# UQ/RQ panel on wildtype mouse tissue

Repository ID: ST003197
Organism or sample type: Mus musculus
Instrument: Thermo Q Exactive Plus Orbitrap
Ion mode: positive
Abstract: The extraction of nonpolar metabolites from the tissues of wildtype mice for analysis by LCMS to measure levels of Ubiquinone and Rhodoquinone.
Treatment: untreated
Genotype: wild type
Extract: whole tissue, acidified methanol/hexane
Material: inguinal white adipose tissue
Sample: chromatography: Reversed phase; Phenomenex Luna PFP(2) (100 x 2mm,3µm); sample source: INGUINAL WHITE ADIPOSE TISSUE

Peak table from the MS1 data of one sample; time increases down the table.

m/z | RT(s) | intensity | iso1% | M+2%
668.6 | 581 | 2.6e4 | - | -
857.7 | 581 | 2.3e4 | - | -
628.6 | 581 | 1.3e4 | - | -
730.5 | 581 | 1.1e4 | - | -
611.6 | 581 | 1.3e4 | - | -
657.5 | 581 | 1.3e4 | - | -
686.6 | 581 | 1.1e4 | - | -
601.5 | 581 | 1.8e4 | 33 | -
877.7 | 581 | 1.6e4 | - | -
874.8 | 582 | 1.4e4 | - | -
660.5 | 582 | 1.3e4 | 69 | -
704.5 | 582 | 1.3e4 | - | -
757.6 | 582 | 1.2e4 | - | -
854.7 | 582 | 9.2e3 | - | -
608.4 | 582 | 1.7e4 | - | -
900.8 | 582 | 1.5e4 | - | -
613.3 | 582 | 1.2e4 | - | -
601.5 | 582 | 3.7e4 | 39 | -
652.4 | 582 | 3.0e4 | 68 | 20
614.6 | 582 | 2.6e4 | - | -
650.4 | 582 | 2.6e4 | - | -
604.5 | 582 | 2.4e4 | 44 | 24
776.6 | 582 | 2.1e4 | - | -
676.5 | 582 | 1.9e4 | - | -
600.5 | 582 | 1.1e4 | - | -
607.8 | 582 | 1.2e4 | - | -
758.5 | 582 | 1.0e4 | - | -
633.7 | 582 | 8.7e3 | - | -
606.8 | 582 | 2.4e4 | 62 | -
647.6 | 582 | 1.6e4 | - | -
604.4 | 582 | 1.5e4 | - | -
699.5 | 582 | 1.3e4 | - | -
613.6 | 582 | 1.2e4 | - | -
768.6 | 582 | 1.2e4 | - | -
852.7 | 582 | 9.4e3 | - | -
628.0 | 583 | 1.9e4 | - | -
649.5 | 583 | 1.5e4 | - | -
605.7 | 583 | 1.5e4 | 37 | -
873.7 | 583 | 1.5e4 | - | -
680.6 | 583 | 1.5e4 | - | -
635.7 | 583 | 1.3e4 | - | -
620.8 | 583 | 1.2e4 | - | -
619.4 | 583 | 8.6e3 | - | -
788.6 | 583 | 3.2e4 | 68 | -
648.7 | 583 | 2.9e4 | 62 | -
631.8 | 583 | 2.9e4 | - | -
623.7 | 583 | 2.2e4 | 61 | -
614.6 | 583 | 2.1e4 | 50 | -
679.6 | 583 | 1.7e4 | - | -
677.7 | 583 | 1.6e4 | - | -
692.9 | 583 | 1.5e4 | - | -
607.8 | 583 | 1.5e4 | - | -
888.7 | 583 | 1.5e4 | - | -
794.6 | 583 | 1.4e4 | - | -
714.6 | 583 | 1.3e4 | - | -
848.6 | 583 | 1.2e4 | - | -
693.6 | 583 | 1.2e4 | - | -
940.7 | 583 | 9.9e3 | - | -
624.4 | 583 | 9.8e3 | - | -
725.7 | 583 | 9.5e3 | - | -
702.6 | 583 | 9.4e3 | - | -
636.8 | 583 | 2.5e4 | - | -
658.7 | 583 | 2.4e4 | 36 | -
838.6 | 583 | 1.8e4 | - | -
661.7 | 583 | 1.7e4 | - | -
650.6 | 583 | 1.7e4 | - | -
659.7 | 583 | 1.6e4 | - | -
705.7 | 583 | 1.6e4 | - | -
630.8 | 583 | 1.5e4 | - | -
804.6 | 583 | 1.4e4 | - | -
815.7 | 583 | 1.4e4 | - | -
687.7 | 583 | 1.3e4 | - | -
653.7 | 583 | 1.2e4 | - | -
723.7 | 583 | 1.2e4 | - | -
763.6 | 583 | 1.2e4 | - | -
849.6 | 583 | 1.1e4 | - | -
667.7 | 583 | 1.0e4 | - | -
673.6 | 583 | 9.6e3 | - | -
730.6 | 583 | 9.2e3 | - | -
622.7 | 583 | 3.0e4 | - | -
937.7 | 583 | 3.0e4 | - | -
621.7 | 583 | 2.7e4 | - | -
652.6 | 583 | 2.4e4 | 40 | -
612.7 | 583 | 2.3e4 | - | -
679.7 | 583 | 2.3e4 | - | -
620.6 | 583 | 2.2e4 | - | -
689.7 | 583 | 2.1e4 | - | -
606.8 | 583 | 2.1e4 | - | -
614.7 | 583 | 2.0e4 | 50 | -
828.6 | 583 | 2.0e4 | - | -
650.7 | 583 | 1.9e4 | - | -
829.6 | 583 | 1.9e4 | - | -
820.6 | 583 | 1.7e4 | - | -
716.7 | 583 | 1.7e4 | - | -
662.7 | 583 | 1.7e4 | - | -
604.5 | 583 | 1.7e4 | - | -
680.6 | 583 | 1.7e4 | - | -
796.6 | 583 | 1.6e4 | - | -
669.5 | 583 | 1.6e4 | 55 | -
604.7 | 583 | 1.6e4 | - | -
